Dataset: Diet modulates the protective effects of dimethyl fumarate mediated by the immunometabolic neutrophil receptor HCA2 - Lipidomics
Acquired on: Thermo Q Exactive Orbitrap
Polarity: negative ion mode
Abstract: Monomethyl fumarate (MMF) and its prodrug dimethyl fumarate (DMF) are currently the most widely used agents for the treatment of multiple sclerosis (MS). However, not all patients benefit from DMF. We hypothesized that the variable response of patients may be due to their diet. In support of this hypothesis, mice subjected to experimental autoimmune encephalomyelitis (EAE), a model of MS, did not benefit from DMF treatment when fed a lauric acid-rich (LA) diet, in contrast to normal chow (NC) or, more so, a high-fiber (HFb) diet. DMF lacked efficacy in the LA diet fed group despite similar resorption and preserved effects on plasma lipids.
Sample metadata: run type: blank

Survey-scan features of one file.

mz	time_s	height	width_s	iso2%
772.886	1215	1.1e4	8	-
597.858	1215	1.1e4	68	-
794.896	1215	9.5e3	13	-
826.857	1216	1.5e4	13	-
1350.955	1216	1.3e4	10	-
933.827	1216	1.2e4	11	-
1333.146	1217	1.3e4	13	-
677.864	1217	1.3e4	12	-
731.884	1217	1.3e4	11	-
596.898	1217	1.1e4	19	-
623.601	1217	9.8e3	11	-
1375.966	1218	2.2e4	38	-
919.816	1218	1.7e4	34	-
838.840	1220	1.8e4	181	-
753.854	1220	1.1e4	19	-
543.875	1221	1.1e4	18	-
1055.794	1223	1.7e4	38	-
1401.980	1224	1.9e4	20	-
1376.972	1224	1.7e4	31	-
756.834	1226	2.8e4	455	-
1242.026	1226	1.7e4	27	-
651.632	1226	1.5e4	21	-
1279.088	1226	1.4e4	19	-
439.417	1226	1.4e4	14	-
623.454	1226	1.4e4	6	-
1164.761	1226	1.4e4	21	-
1323.117	1226	1.3e4	9	-
797.853	1226	1.2e4	19	-
1467.976	1226	1.1e4	17	-
1031.013	1226	1.1e4	16	-
633.021	1226	1.0e4	17	-
1034.804	1227	1.3e4	13	-
856.806	1227	1.1e4	13	-
704.579	1229	1.7e4	50	-
1106.801	1229	1.6e4	100	-
1377.978	1229	1.1e4	17	-
1120.817	1229	1.1e4	16	-
825.828	1229	1.1e4	12	-
1364.970	1230	2.4e4	21	-
661.578	1230	1.8e4	75	-
862.850	1230	1.7e4	112	-
733.835	1230	1.3e4	49	-
1385.952	1230	1.2e4	15	-
647.562	1230	1.1e4	9	-
661.653	1230	1.0e4	10	-
584.534	1230	9.7e3	14	-
1042.803	1232	1.6e4	123	-
728.475	1233	1.9e4	56	-
703.577	1235	2.8e4	52	-
503.883	1235	1.4e4	33	-
677.864	1235	1.2e4	13	-
602.850	1235	9.5e3	14	-
1363.968	1236	2.6e4	26	-
919.816	1236	1.9e4	10	-
745.852	1236	1.3e4	30	-
1126.761	1236	1.1e4	9	-
780.749	1237	2.1e4	11	-
824.775	1237	1.6e4	7	-
444.892	1237	1.5e4	69	-
772.886	1237	1.2e4	21	-
556.503	1237	1.1e4	62	-
958.841	1237	1.1e4	18	-
734.747	1239	1.2e4	7	-
787.847	1239	1.1e4	14	-
1728.586	1240	2.0e4	22	-
1755.616	1240	1.5e4	13	-
685.416	1240	1.4e4	22	-
1137.933	1240	1.4e4	11	-
1699.549	1240	1.4e4	7	-
799.555	1240	1.3e4	9	-
683.416	1240	1.1e4	43	-
414.339	1240	1.1e4	20	-
676.597	1240	1.0e4	18	-
688.847	1241	2.7e4	250	-
527.468	1241	2.4e4	132	-
728.511	1241	2.2e4	32	-
1672.522	1241	1.8e4	11	-
718.482	1241	1.7e4	14	-
1415.998	1241	1.7e4	21	-
1785.648	1241	1.5e4	23	-
1373.950	1241	1.3e4	16	-
708.522	1241	1.3e4	34	-
651.462	1241	1.3e4	39	-
401.926	1241	9.8e3	27	-
1124.771	1243	1.8e4	31	-
1001.817	1243	1.4e4	9	-
496.950	1243	1.2e4	28	-
666.422	1243	1.1e4	13	-
669.421	1244	1.6e4	43	-
1160.833	1244	1.4e4	15	-
1282.791	1244	1.4e4	45	-
918.894	1244	1.2e4	32	-
697.453	1244	1.1e4	19	-
826.821	1244	1.1e4	16	-
555.500	1245	2.2e4	141	-
1012.806	1245	1.2e4	11	-
729.866	1245	1.1e4	14	-
675.593	1247	2.2e4	73	-
1053.889	1247	2.0e4	6	-
604.920	1247	1.5e4	97	-
